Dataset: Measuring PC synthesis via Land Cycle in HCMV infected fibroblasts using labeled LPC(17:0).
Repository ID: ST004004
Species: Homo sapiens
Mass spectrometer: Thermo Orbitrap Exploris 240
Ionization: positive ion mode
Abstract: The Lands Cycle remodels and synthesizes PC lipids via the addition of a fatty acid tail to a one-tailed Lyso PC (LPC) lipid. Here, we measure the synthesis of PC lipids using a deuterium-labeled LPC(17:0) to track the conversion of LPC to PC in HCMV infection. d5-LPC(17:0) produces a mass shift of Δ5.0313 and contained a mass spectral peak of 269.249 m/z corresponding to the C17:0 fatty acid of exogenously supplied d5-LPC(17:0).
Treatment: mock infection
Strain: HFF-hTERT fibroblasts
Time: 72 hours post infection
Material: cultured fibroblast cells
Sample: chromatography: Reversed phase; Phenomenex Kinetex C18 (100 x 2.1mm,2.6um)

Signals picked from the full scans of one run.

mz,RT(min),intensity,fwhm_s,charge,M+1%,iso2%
721.718,8.93,2.5e5,4,1,44,-
761.730,8.93,2.0e5,4,-,-,-
793.757,8.93,2.0e5,4,1,43,-
810.637,8.93,1.9e5,9,-,-,-
692.637,8.93,1.7e5,4,1,49,-
695.612,8.93,1.6e5,4,-,-,-
733.699,8.93,1.5e5,3,-,-,-
789.762,8.93,1.5e5,4,1,48,-
645.576,8.93,1.3e5,6,-,-,-
1060.889,8.93,1.2e5,3,-,-,-
732.582,8.93,1.1e5,4,1,57,-
264.269,8.93,1.0e5,3,-,-,-
766.655,8.93,9.5e4,13,-,-,-
800.569,8.93,8.5e4,4,-,-,-
366.373,8.93,8.3e4,9,-,-,-
728.569,8.93,7.5e4,6,-,-,-
665.460,8.93,7.0e4,13,-,-,-
660.489,8.93,6.5e4,15,-,-,-
1046.800,8.93,6.4e4,3,1,95,-
819.722,8.94,1.8e5,9,-,-,-
855.667,8.94,8.7e4,7,-,-,-
883.698,8.94,8.1e4,9,-,-,-
363.157,8.94,7.3e4,15,-,-,-
858.524,8.94,6.4e4,11,-,-,-
671.637,8.95,2.0e5,5,-,-,-
658.579,8.95,1.9e5,5,1,62,-
1244.061,8.95,1.8e5,4,1,91,-
786.681,8.95,1.1e5,4,-,-,-
757.693,8.95,9.0e4,3,-,-,-
442.295,8.95,7.4e4,11,-,-,-
665.569,8.95,7.2e4,5,-,-,-
650.572,8.95,6.3e4,3,-,-,-
1159.967,8.95,6.0e4,3,-,-,-
687.515,8.96,6.7e5,4,1,51,-
742.673,8.96,4.7e5,4,1,46,-
597.545,8.96,4.4e5,4,1,54,-
1211.109,8.96,3.7e5,3,1,72,37
755.502,8.96,2.4e5,4,1,59,-
677.486,8.96,2.0e5,6,1,39,-
663.534,8.96,1.7e5,6,-,-,-
749.486,8.96,1.3e5,5,-,-,-
685.517,8.96,1.1e5,3,-,-,-
831.722,8.96,1.0e5,14,-,-,-
221.117,8.96,8.1e4,48,-,-,-
635.501,8.97,6.9e5,5,1,37,15
854.662,8.97,1.4e5,9,-,-,-
628.587,8.97,1.3e5,4,-,-,-
681.500,8.97,1.3e5,4,1,62,-
704.503,8.97,1.1e5,4,-,-,-
596.561,8.97,7.3e4,3,-,-,-
876.685,8.98,1.5e5,11,-,-,-
601.519,8.98,1.4e5,6,1,52,-
696.649,8.98,1.3e5,5,1,63,-
882.695,8.98,1.3e5,16,-,-,-
853.652,8.98,1.1e5,6,-,-,-
586.592,8.98,8.8e4,4,-,-,-
780.552,8.98,6.2e4,6,-,-,-
744.708,8.98,6.1e4,14,-,-,-
829.716,8.99,5.4e5,12,-,-,-
1009.804,8.99,1.2e5,4,1,50,-
680.703,8.99,1.2e5,2,-,-,-
804.675,8.99,1.1e5,12,-,-,-
851.699,8.99,8.6e4,10,-,-,-
816.575,8.99,8.5e4,8,-,-,-
784.666,9.00,1.1e5,7,-,-,-
868.760,9.00,6.5e4,4,-,-,-
603.533,9.01,2.3e5,4,1,45,-
682.671,9.01,1.2e5,4,-,-,-
624.629,9.02,8.9e5,4,1,39,12
669.543,9.02,6.1e5,4,1,39,-
696.613,9.02,6.1e5,4,1,50,-
606.619,9.02,2.7e5,4,1,41,-
646.611,9.02,2.0e5,4,1,42,-
563.540,9.02,1.5e5,5,1,47,-
734.666,9.02,7.0e4,4,-,-,-
878.662,9.02,6.5e4,15,-,-,-
748.682,9.03,5.4e5,4,1,47,-
339.289,9.03,2.6e5,8,1,25,-
830.719,9.03,2.5e5,13,-,-,-
668.655,9.03,1.7e5,6,1,55,-
623.561,9.03,8.6e4,3,-,-,-
877.688,9.03,8.0e4,22,-,-,-
656.635,9.05,5.0e5,5,1,52,11
710.666,9.05,2.1e5,5,1,50,-
725.749,9.05,1.4e5,3,1,49,-
768.690,9.05,1.3e5,4,1,51,-
780.707,9.05,6.2e4,3,-,-,-
766.581,9.05,6.1e4,13,-,-,-
674.646,9.06,8.0e5,5,1,52,12
605.550,9.06,7.4e5,6,1,40,-
672.604,9.06,3.3e5,7,-,-,-
828.684,9.06,3.2e5,18,1,50,15
775.768,9.06,2.5e5,4,1,56,-
741.680,9.06,1.7e5,7,-,-,-
682.634,9.06,1.4e5,6,1,50,-
661.517,9.06,8.6e4,6,-,-,-
782.702,9.06,7.6e4,4,-,-,-
690.637,9.06,6.1e4,4,-,-,-
697.630,9.07,1.2e5,3,-,-,-
632.634,9.08,6.9e5,5,1,44,13
675.554,9.08,6.0e5,6,1,49,11
808.619,9.08,1.3e5,7,1,55,-
288.922,9.08,1.0e5,57,-,-,-
792.671,9.08,9.2e4,19,-,-,-
672.627,9.09,5.6e5,4,1,50,-
740.677,9.09,3.7e5,6,-,-,-
786.637,9.09,2.9e5,7,1,50,25
509.456,9.09,1.8e5,6,1,41,-
690.604,9.09,1.2e5,8,1,69,-
873.704,9.09,1.1e5,12,-,-,-
654.616,9.09,9.5e4,3,-,-,-
668.583,9.09,8.5e4,9,-,-,-
902.701,9.09,7.5e4,12,-,-,-
536.400,9.09,6.5e4,26,-,-,-
751.766,9.10,5.0e5,4,1,48,12
772.274,9.10,2.6e5,4,1,69,65
777.762,9.10,1.4e5,4,1,67,-
723.734,9.10,1.2e5,3,1,58,-
733.755,9.10,1.0e5,4,1,71,-
752.677,9.10,7.0e4,7,1,74,-
658.611,9.11,5.9e5,4,1,48,22
737.750,9.11,5.8e5,4,1,52,13
862.711,9.11,3.3e5,4,1,56,14
840.729,9.11,3.1e5,4,-,-,-
852.684,9.11,3.0e5,17,1,53,-
708.629,9.11,1.8e5,4,1,50,-
763.745,9.11,1.2e5,3,-,-,-
494.411,9.11,8.8e4,29,-,-,-
442.295,9.11,7.8e4,22,-,-,-
792.723,9.11,7.6e4,3,-,-,-
610.410,9.11,6.1e4,28,-,-,-
607.567,9.12,1.2e5,4,1,47,-
620.495,9.12,1.1e5,25,-,-,-
647.559,9.12,8.6e4,4,-,-,-
369.352,9.12,7.4e4,9,-,-,-
626.572,9.14,9.1e4,4,-,-,-
662.645,9.15,6.3e5,4,1,50,14
644.634,9.15,4.9e5,4,1,51,15
812.653,9.15,2.4e5,8,1,53,17
750.698,9.15,1.9e5,7,1,51,-
763.767,9.15,1.8e5,5,1,75,-
631.566,9.15,8.2e4,9,1,59,-
789.762,9.15,6.3e4,4,1,43,-
762.697,9.15,6.0e4,3,-,-,-
441.298,9.16,6.1e4,25,-,-,-
666.603,9.17,3.1e5,8,1,53,16
671.560,9.17,2.2e5,8,1,42,-
678.604,9.17,1.1e5,5,1,42,-
834.634,9.17,1.0e5,6,-,-,-
878.700,9.18,2.4e5,18,1,65,-
684.630,9.19,7.4e5,5,1,53,13
633.543,9.19,5.7e5,4,1,42,9
628.587,9.19,3.4e5,4,1,45,8
768.724,9.19,1.5e5,5,1,58,-
278.245,9.19,8.1e4,27,-,-,-
780.686,9.19,7.0e4,4,1,47,-
593.551,9.20,6.8e5,5,1,44,9
712.682,9.20,5.1e5,5,1,46,10
649.592,9.20,3.7e5,4,1,53,17
689.585,9.20,1.3e5,4,1,54,-
896.710,9.22,6.7e5,23,1,60,-
920.710,9.22,2.6e5,27,1,70,-
631.614,9.22,1.4e5,4,1,43,-
676.660,9.22,1.1e5,4,1,49,-
822.674,9.23,1.2e5,18,1,59,-
1030.805,9.23,9.8e4,10,1,61,-
453.225,9.23,7.5e4,48,-,-,-
859.697,9.23,6.2e4,14,-,-,-
652.588,9.26,5.5e5,4,1,45,8
736.682,9.26,2.1e5,4,1,44,-
874.625,9.26,1.2e5,6,1,50,-
657.543,9.26,9.0e4,4,1,46,-
830.663,9.27,7.1e5,6,1,56,14
843.732,9.27,4.4e5,14,1,55,-
852.646,9.27,3.0e5,6,1,53,16
638.644,9.27,1.1e5,4,1,45,-
946.726,9.27,9.2e4,15,-,-,-
309.279,9.27,8.2e4,4,-,-,-
414.270,9.28,1.4e5,25,-,-,-
865.713,9.28,7.8e4,11,-,-,-
878.661,9.30,1.3e5,7,1,47,-
900.641,9.30,6.9e4,6,-,-,-
856.679,9.31,3.6e5,6,1,59,-
904.715,9.32,6.2e4,14,1,72,-
664.660,9.32,6.0e4,5,-,-,-
737.750,9.33,8.8e5,4,1,55,17
676.641,9.33,5.1e5,4,1,43,-
1322.264,9.33,3.4e5,3,1,79,38
614.624,9.33,2.7e5,4,1,45,-
776.766,9.33,2.5e5,4,-,-,-
740.615,9.33,2.5e5,4,1,38,16
694.682,9.33,2.3e5,4,1,61,-
709.718,9.33,2.3e5,4,-,-,-
688.600,9.33,2.1e5,4,1,52,-
795.773,9.33,1.5e5,4,1,48,-
763.747,9.33,1.4e5,4,1,58,-
694.652,9.33,1.3e5,4,1,44,-
1301.286,9.33,1.1e5,2,-,-,-
791.778,9.33,1.1e5,4,1,54,-
735.714,9.33,1.0e5,4,1,53,-
